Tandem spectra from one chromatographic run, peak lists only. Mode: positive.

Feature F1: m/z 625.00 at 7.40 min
1. 511.159;100
2. 505.336;73
3. 512.162;25
4. 265.108;18
5. 506.339;18
6. 207.066;17
7. 222.129;15
8. 286.254;15
9. 149.024;15
10. 355.082;12
11. 560.248;11
12. 471.167;10
13. 298.254;10
14. 189.056;9

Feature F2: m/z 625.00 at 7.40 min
1. 511.159;100
2. 505.336;47
3. 512.162;27
4. 265.108;17
5. 207.066;16
6. 222.129;15
7. 149.024;14
8. 355.083;12
9. 506.339;11
10. 471.166;10
11. 189.056;9
12. 286.254;9
13. 297.041;9
14. 560.248;7

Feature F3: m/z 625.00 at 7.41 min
1. 511.159;100
2. 505.336;39
3. 512.163;23
4. 265.108;23
5. 207.066;21
6. 355.083;20
7. 149.024;19
8. 222.129;17
9. 471.166;16
10. 189.056;14
11. 297.041;14
12. 413.125;10
13. 506.340;10
14. 286.254;9

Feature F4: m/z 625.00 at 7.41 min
1. 511.159;100
2. 512.163;27
3. 505.335;22
4. 265.108;18
5. 355.082;17
6. 207.066;17
7. 149.024;16
8. 471.166;13
9. 189.055;12
10. 297.040;12
11. 222.128;10
12. 413.124;8
13. 453.116;6
14. 513.169;5

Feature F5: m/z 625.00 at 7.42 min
1. 511.159;100
2. 512.164;23
3. 265.108;14
4. 355.082;14
5. 207.066;13
6. 505.336;13
7. 149.024;13
8. 471.166;11
9. 189.055;10
10. 297.040;9
11. 413.124;7
12. 222.129;7
13. 453.116;5
14. 286.254;4

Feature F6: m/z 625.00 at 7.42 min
1. 511.159;100
2. 512.162;26
3. 265.108;14
4. 355.082;13
5. 207.066;13
6. 149.024;12
7. 505.336;11
8. 471.166;11
9. 189.055;9
10. 297.040;9
11. 413.124;7
12. 222.129;5
13. 453.116;5
14. 513.170;4

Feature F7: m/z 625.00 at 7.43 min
1. 511.158;100
2. 512.161;22
3. 265.108;11
4. 207.066;11
5. 355.082;10
6. 149.024;10
7. 505.336;9
8. 471.166;9
9. 297.040;7
10. 189.055;7
11. 413.124;5
12. 583.239;4
13. 513.164;4
14. 286.254;4

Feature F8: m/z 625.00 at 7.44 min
1. 511.159;100
2. 512.162;27
3. 265.109;15
4. 207.066;14
5. 505.336;13
6. 149.024;13
7. 355.083;12
8. 471.166;11
9. 413.179;9
10. 189.056;8
11. 297.041;8
12. 286.254;7
13. 583.239;7
14. 413.124;6

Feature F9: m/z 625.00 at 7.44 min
1. 511.159;100
2. 512.162;26
3. 505.336;16
4. 207.066;16
5. 265.109;16
6. 413.179;15
7. 149.024;15
8. 355.082;11
9. 286.254;10
10. 583.238;9
11. 471.166;8
12. 300.269;7
13. 189.055;7
14. 298.254;7

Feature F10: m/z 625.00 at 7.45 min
1. 511.158;100
2. 512.162;25
3. 207.066;18
4. 505.335;18
5. 265.109;17
6. 413.179;17
7. 149.024;16
8. 286.254;14
9. 355.083;11
10. 583.239;10
11. 609.159;9
12. 298.254;9
13. 229.048;9
14. 300.269;8

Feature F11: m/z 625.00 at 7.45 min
1. 511.158;100
2. 512.161;25
3. 207.066;20
4. 149.024;19
5. 265.108;18
6. 505.335;14
7. 286.253;13
8. 413.179;12
9. 252.175;11
10. 355.082;11
11. 229.048;9
12. 609.159;9
13. 298.254;9
14. 583.238;9

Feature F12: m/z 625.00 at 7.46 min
1. 511.158;100
2. 512.162;25
3. 207.066;18
4. 265.108;17
5. 149.024;16
6. 252.175;13
7. 355.082;11
8. 286.254;11
9. 505.335;10
10. 298.254;9
11. 471.166;8
12. 189.055;7
13. 609.159;7
14. 297.040;7

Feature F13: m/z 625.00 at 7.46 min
1. 511.158;100
2. 512.161;25
3. 207.066;16
4. 265.108;16
5. 149.024;16
6. 252.175;13
7. 355.082;13
8. 286.253;10
9. 471.165;9
10. 189.055;8
11. 505.335;8
12. 222.128;8
13. 297.040;8
14. 298.253;8

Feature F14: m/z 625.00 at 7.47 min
1. 511.158;100
2. 512.162;25
3. 265.108;16
4. 207.066;16
5. 149.024;16
6. 355.082;13
7. 252.176;13
8. 471.166;11
9. 286.254;10
10. 222.128;9
11. 189.056;9
12. 297.040;8
13. 298.254;8
14. 505.335;8

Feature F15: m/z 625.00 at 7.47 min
1. 511.158;100
2. 512.161;24
3. 265.108;17
4. 207.066;16
5. 149.024;16
6. 355.081;14
7. 252.175;12
8. 222.129;12
9. 286.254;12
10. 471.165;11
11. 613.226;10
12. 298.253;9
13. 300.269;9
14. 189.056;9

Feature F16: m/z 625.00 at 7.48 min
1. 511.158;100
2. 512.162;25
3. 265.108;20
4. 207.066;19
5. 149.024;17
6. 613.226;17
7. 286.254;17
8. 222.129;16
9. 298.254;15
10. 300.270;15
11. 355.082;14
12. 252.175;14
13. 471.166;11
14. 505.335;10

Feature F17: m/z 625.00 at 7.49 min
1. 511.159;100
2. 613.228;32
3. 286.254;27
4. 300.269;27
5. 512.162;24
6. 298.254;24
7. 265.108;23
8. 207.066;23
9. 222.129;21
10. 149.024;20
11. 256.207;19
12. 252.176;16
13. 505.335;16
14. 268.207;14

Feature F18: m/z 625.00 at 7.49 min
1. 511.158;100
2. 613.226;74
3. 300.269;55
4. 286.253;53
5. 298.253;48
6. 256.207;46
7. 265.108;42
8. 207.066;40
9. 149.024;34
10. 252.175;33
11. 254.191;33
12. 222.128;31
13. 268.207;30
14. 505.335;29

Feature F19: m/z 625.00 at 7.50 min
1. 613.226;100
2. 286.254;77
3. 300.270;77
4. 298.254;66
5. 256.207;58
6. 511.159;56
7. 265.109;52
8. 252.176;48
9. 254.191;46
10. 207.066;46
11. 268.207;43
12. 280.208;37
13. 149.024;36
14. 288.269;34

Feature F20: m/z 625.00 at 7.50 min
1. 613.227;100
2. 286.254;95
3. 300.270;89
4. 298.254;73
5. 252.176;63
6. 256.207;57
7. 268.207;56
8. 254.191;54
9. 265.109;54
10. 207.066;47
11. 228.085;42
12. 280.207;41
13. 149.024;40
14. 505.335;38

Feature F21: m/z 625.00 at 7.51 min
1. 286.254;100
2. 300.269;85
3. 613.226;84
4. 298.253;75
5. 252.176;71
6. 268.207;69
7. 254.191;56
8. 265.108;55
9. 256.207;54
10. 207.066;51
11. 228.085;50
12. 348.310;47
13. 280.207;46
14. 330.301;46

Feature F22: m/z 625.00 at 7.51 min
1. 286.254;100
2. 300.269;85
3. 268.207;85
4. 298.254;77
5. 252.176;72
6. 613.227;67
7. 254.191;52
8. 503.320;51
9. 256.207;48
10. 265.108;48
11. 207.066;47
12. 348.310;46
13. 228.085;46
14. 330.301;44

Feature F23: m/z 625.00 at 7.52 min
1. 286.254;100
2. 268.207;90
3. 300.269;87
4. 298.254;77
5. 503.319;58
6. 252.175;58
7. 613.227;56
8. 256.207;49
9. 280.207;48
10. 505.334;46
11. 207.067;45
12. 279.094;44
13. 265.108;43
14. 284.237;42

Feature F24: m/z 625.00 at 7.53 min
1. 300.270;100
2. 286.254;98
3. 268.206;94
4. 298.253;81
5. 613.227;58
6. 503.319;55
7. 256.206;54
8. 280.207;52
9. 505.334;51
10. 429.189;46
11. 252.175;44
12. 284.237;43
13. 288.269;43
14. 266.191;42

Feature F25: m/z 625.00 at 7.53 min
1. 300.269;100
2. 286.254;91
3. 268.207;81
4. 298.253;80
5. 256.207;62
6. 613.226;53
7. 429.190;52
8. 280.207;49
9. 505.334;47
10. 503.320;46
11. 266.192;44
12. 201.047;40
13. 279.094;39
14. 207.066;39

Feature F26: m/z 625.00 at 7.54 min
1. 300.269;100
2. 286.254;94
3. 298.254;73
4. 268.206;65
5. 256.207;62
6. 613.227;52
7. 280.206;48
8. 505.335;45
9. 282.222;42
10. 266.191;41
11. 503.319;40
12. 429.188;39
13. 284.238;39
14. 207.066;35

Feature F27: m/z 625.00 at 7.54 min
1. 300.270;100
2. 286.254;81
3. 298.254;69
4. 256.206;54
5. 268.207;51
6. 613.226;41
7. 505.335;41
8. 280.207;40
9. 282.222;39
10. 266.192;36
11. 284.238;34
12. 312.270;31
13. 207.066;31
14. 503.320;31

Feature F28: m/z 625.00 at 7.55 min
1. 300.269;100
2. 286.254;73
3. 298.254;66
4. 256.208;48
5. 268.207;43
6. 399.200;40
7. 505.335;38
8. 280.207;38
9. 279.096;36
10. 201.048;36
11. 613.227;36
12. 282.222;36
13. 312.270;34
14. 609.159;34

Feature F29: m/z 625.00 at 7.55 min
1. 300.269;100
2. 286.254;71
3. 399.200;69
4. 298.254;60
5. 609.159;54
6. 312.270;39
7. 256.207;39
8. 268.207;37
9. 288.270;36
10. 280.206;36
11. 505.335;35
12. 613.226;34
13. 539.211;33
14. 282.223;33

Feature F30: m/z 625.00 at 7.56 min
1. 399.200;100
2. 300.270;69
3. 609.159;51
4. 286.254;44
5. 298.254;43
6. 539.212;34
7. 288.270;33
8. 312.269;28
9. 465.283;27
10. 268.207;27
11. 282.223;24
12. 280.207;24
13. 339.122;23
14. 201.047;23

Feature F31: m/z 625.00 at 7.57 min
1. 399.200;100
2. 300.269;39
3. 609.158;30
4. 339.122;30
5. 286.254;24
6. 539.212;22
7. 288.269;22
8. 298.254;21
9. 333.106;21
10. 465.283;19
11. 400.204;19
12. 268.206;15
13. 312.269;14
14. 207.066;14

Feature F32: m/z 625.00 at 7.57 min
1. 399.200;100
2. 339.122;33
3. 300.270;25
4. 333.105;23
5. 609.159;21
6. 400.204;19
7. 288.270;16
8. 286.254;14
9. 539.212;14
10. 298.254;14
11. 465.283;13
12. 236.144;11
13. 312.270;11
14. 207.067;10

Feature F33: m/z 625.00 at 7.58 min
1. 399.200;100
2. 339.122;35
3. 333.105;24
4. 300.269;20
5. 400.203;18
6. 609.159;18
7. 236.144;14
8. 286.254;13
9. 288.269;12
10. 298.253;12
11. 539.212;10
12. 207.066;9
13. 413.124;8
14. 327.141;8

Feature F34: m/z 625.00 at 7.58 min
1. 399.200;100
2. 339.122;39
3. 333.105;28
4. 300.269;22
5. 236.144;22
6. 609.159;20
7. 400.203;18
8. 286.253;14
9. 298.254;13
10. 288.269;12
11. 539.213;10
12. 268.207;10
13. 207.066;9
14. 312.269;9

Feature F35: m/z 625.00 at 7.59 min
1. 399.199;100
2. 339.122;49
3. 236.144;45
4. 300.269;37
5. 333.105;33
6. 609.158;31
7. 286.254;21
8. 298.253;19
9. 312.269;18
10. 400.203;18
11. 288.269;16
12. 268.206;16
13. 413.123;13
14. 280.207;13

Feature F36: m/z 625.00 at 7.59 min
1. 399.199;100
2. 236.144;95
3. 300.270;85
4. 339.122;68
5. 609.159;57
6. 312.269;47
7. 333.105;44
8. 286.254;37
9. 298.254;35
10. 288.270;30
11. 268.206;30
12. 256.207;29
13. 280.207;23
14. 413.124;23

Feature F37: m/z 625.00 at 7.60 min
1. 236.144;100
2. 300.269;90
3. 312.269;57
4. 609.159;55
5. 399.200;48
6. 339.122;46
7. 256.207;41
8. 298.254;38
9. 286.253;37
10. 145.101;36
11. 268.207;33
12. 288.269;30
13. 333.105;29
14. 221.120;25

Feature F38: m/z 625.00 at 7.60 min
1. 300.270;100
2. 236.144;100
3. 145.102;77
4. 312.269;65
5. 256.207;64
6. 609.159;57
7. 299.201;49
8. 268.207;44
9. 298.254;43
10. 286.254;42
11. 339.122;31
12. 288.269;31
13. 302.285;30
14. 280.207;28

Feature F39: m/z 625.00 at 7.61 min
1. 145.102;100
2. 299.201;70
3. 300.270;69
4. 256.207;57
5. 236.144;55
6. 312.270;51
7. 609.159;39
8. 268.207;38
9. 298.254;32
10. 286.254;31
11. 288.270;26
12. 280.207;22
13. 302.285;21
14. 250.160;21

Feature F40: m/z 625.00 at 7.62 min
1. 145.102;100
2. 299.201;73
3. 300.270;48
4. 256.207;44
5. 312.270;40
6. 268.206;30
7. 236.144;25
8. 298.253;23
9. 286.254;23
10. 609.159;21
11. 288.270;18
12. 280.207;16
13. 300.205;16
14. 201.048;15

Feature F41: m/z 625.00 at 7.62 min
1. 145.102;100
2. 299.202;76
3. 300.270;45
4. 312.269;42
5. 256.207;41
6. 268.207;30
7. 351.206;28
8. 298.254;25
9. 286.254;23
10. 288.269;17
11. 609.159;17
12. 280.207;17
13. 236.145;17
14. 201.047;16

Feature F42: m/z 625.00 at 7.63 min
1. 145.102;100
2. 299.202;74
3. 300.269;58
4. 312.269;52
5. 351.205;51
6. 256.207;43
7. 268.207;36
8. 298.254;30
9. 286.254;29
10. 397.185;23
11. 288.269;22
12. 254.191;22
13. 282.222;20
14. 201.048;18

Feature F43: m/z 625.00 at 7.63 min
1. 145.101;100
2. 351.205;93
3. 300.269;90
4. 299.202;70
5. 312.269;66
6. 611.304;61
7. 256.207;54
8. 268.207;49
9. 298.253;46
10. 286.254;43
11. 254.191;39
12. 397.185;36
13. 266.191;34
14. 288.269;34

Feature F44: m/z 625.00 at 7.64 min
1. 611.305;100
2. 300.270;94
3. 351.205;82
4. 266.191;56
5. 312.269;55
6. 145.102;51
7. 254.191;47
8. 298.253;46
9. 256.206;45
10. 286.253;45
11. 268.207;43
12. 288.270;36
13. 397.186;35
14. 299.201;33

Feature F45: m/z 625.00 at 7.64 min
1. 611.304;100
2. 300.269;85
3. 266.191;75
4. 351.205;50
5. 312.269;45
6. 298.254;41
7. 286.253;40
8. 254.191;39
9. 256.207;35
10. 268.207;35
11. 509.308;32
12. 288.269;31
13. 612.308;29
14. 282.223;28

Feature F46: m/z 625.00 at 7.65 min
1. 266.191;100
2. 611.305;93
3. 300.270;92
4. 312.270;48
5. 268.206;41
6. 298.254;41
7. 286.254;40
8. 509.309;40
9. 288.270;38
10. 254.191;38
11. 207.066;35
12. 280.207;33
13. 256.207;32
14. 351.206;31

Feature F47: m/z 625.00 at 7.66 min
1. 266.191;100
2. 300.270;86
3. 611.305;57
4. 312.270;40
5. 268.206;39
6. 207.066;36
7. 298.254;36
8. 229.050;35
9. 286.253;34
10. 509.309;34
11. 288.269;32
12. 280.206;29
13. 254.191;28
14. 149.024;27

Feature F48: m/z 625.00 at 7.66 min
1. 266.191;100
2. 300.270;98
3. 229.052;52
4. 268.206;51
5. 312.270;41
6. 413.124;38
7. 207.066;36
8. 298.254;36
9. 286.254;35
10. 611.305;33
11. 288.270;31
12. 280.207;31
13. 149.024;27
14. 397.186;26

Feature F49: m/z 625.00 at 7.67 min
1. 300.270;100
2. 266.191;82
3. 268.206;60
4. 229.053;54
5. 413.124;47
6. 312.270;38
7. 207.066;37
8. 286.254;34
9. 298.254;34
10. 288.269;30
11. 280.207;30
12. 397.185;27
13. 149.024;27
14. 282.222;24

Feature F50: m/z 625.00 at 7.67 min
1. 300.270;100
2. 268.207;71
3. 229.053;63
4. 266.191;61
5. 413.124;51
6. 207.066;35
7. 298.254;33
8. 312.269;33
9. 286.254;31
10. 288.270;31
11. 465.117;29
12. 280.207;28
13. 149.024;27
14. 397.185;27

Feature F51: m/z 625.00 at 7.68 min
1. 300.269;100
2. 268.207;82
3. 465.117;68
4. 229.054;67
5. 413.124;58
6. 266.191;56
7. 207.066;40
8. 312.269;39
9. 314.285;36
10. 298.254;36
11. 288.270;35
12. 286.254;34
13. 397.185;34
14. 280.207;31

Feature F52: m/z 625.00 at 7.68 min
1. 465.117;100
2. 300.269;86
3. 268.207;77
4. 229.054;59
5. 413.124;55
6. 314.284;48
7. 266.191;44
8. 312.269;36
9. 207.066;34
10. 298.253;34
11. 397.184;33
12. 288.269;32
13. 286.253;31
14. 222.128;29

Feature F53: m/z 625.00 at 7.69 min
1. 465.116;100
2. 300.269;72
3. 268.207;66
4. 329.137;57
5. 229.054;45
6. 413.124;44
7. 314.285;44
8. 266.191;35
9. 312.269;31
10. 298.253;30
11. 288.269;30
12. 397.184;29
13. 207.066;28
14. 317.100;27

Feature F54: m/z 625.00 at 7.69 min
1. 329.137;100
2. 465.117;52
3. 300.270;40
4. 268.207;35
5. 229.054;27
6. 413.124;24
7. 105.034;22
8. 314.285;21
9. 266.191;20
10. 330.140;19
11. 399.200;19
12. 312.270;17
13. 298.254;17
14. 288.270;17

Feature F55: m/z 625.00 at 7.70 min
1. 329.137;100
2. 105.034;22
3. 330.140;17
4. 300.269;17
5. 268.207;15
6. 465.116;14
7. 399.199;11
8. 229.054;10
9. 413.124;9
10. 266.190;9
11. 312.270;8
12. 298.253;8
13. 288.269;7
14. 314.284;7

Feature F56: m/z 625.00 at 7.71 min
1. 329.137;100
2. 105.034;25
3. 330.140;21
4. 300.270;12
5. 268.207;8
6. 399.200;8
7. 77.039;6
8. 312.270;6
9. 266.191;6
10. 141.070;5
11. 298.253;5
12. 229.053;5
13. 288.269;5
14. 413.123;5

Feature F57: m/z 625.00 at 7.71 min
1. 329.137;100
2. 105.034;28
3. 330.140;23
4. 300.270;10
5. 323.147;8
6. 77.039;7
7. 141.070;7
8. 399.199;6
9. 268.207;6
10. 169.101;6
11. 154.078;6
12. 227.064;5
13. 128.062;5
14. 266.191;5

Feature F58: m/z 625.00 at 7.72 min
1. 329.138;100
2. 105.034;32
3. 330.140;25
4. 323.147;13
5. 300.270;9
6. 77.039;8
7. 227.065;8
8. 141.070;7
9. 169.102;7
10. 154.078;6
11. 128.062;6
12. 399.200;5
13. 173.058;5
14. 153.070;5

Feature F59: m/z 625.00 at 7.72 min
1. 329.138;100
2. 105.034;32
3. 330.140;25
4. 323.147;21
5. 227.065;9
6. 300.270;9
7. 77.039;8
8. 141.070;8
9. 169.102;7
10. 154.078;7
11. 398.242;7
12. 128.063;6
13. 153.070;5
14. 173.058;5

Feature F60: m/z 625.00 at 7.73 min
1. 329.138;100
2. 105.034;31
3. 323.147;30
4. 330.140;24
5. 398.242;10
6. 227.065;10
7. 300.269;9
8. 77.039;8
9. 141.070;8
10. 154.078;8
11. 169.102;8
12. 399.200;7
13. 314.285;7
14. 128.062;6

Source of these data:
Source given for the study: cover crops
Method: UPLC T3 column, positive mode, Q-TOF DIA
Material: root exudate
Setting: hydroponic
Dataset: CoverCrop RootExudates LCMS/MS DIA
Tags: cover crops, root exudates
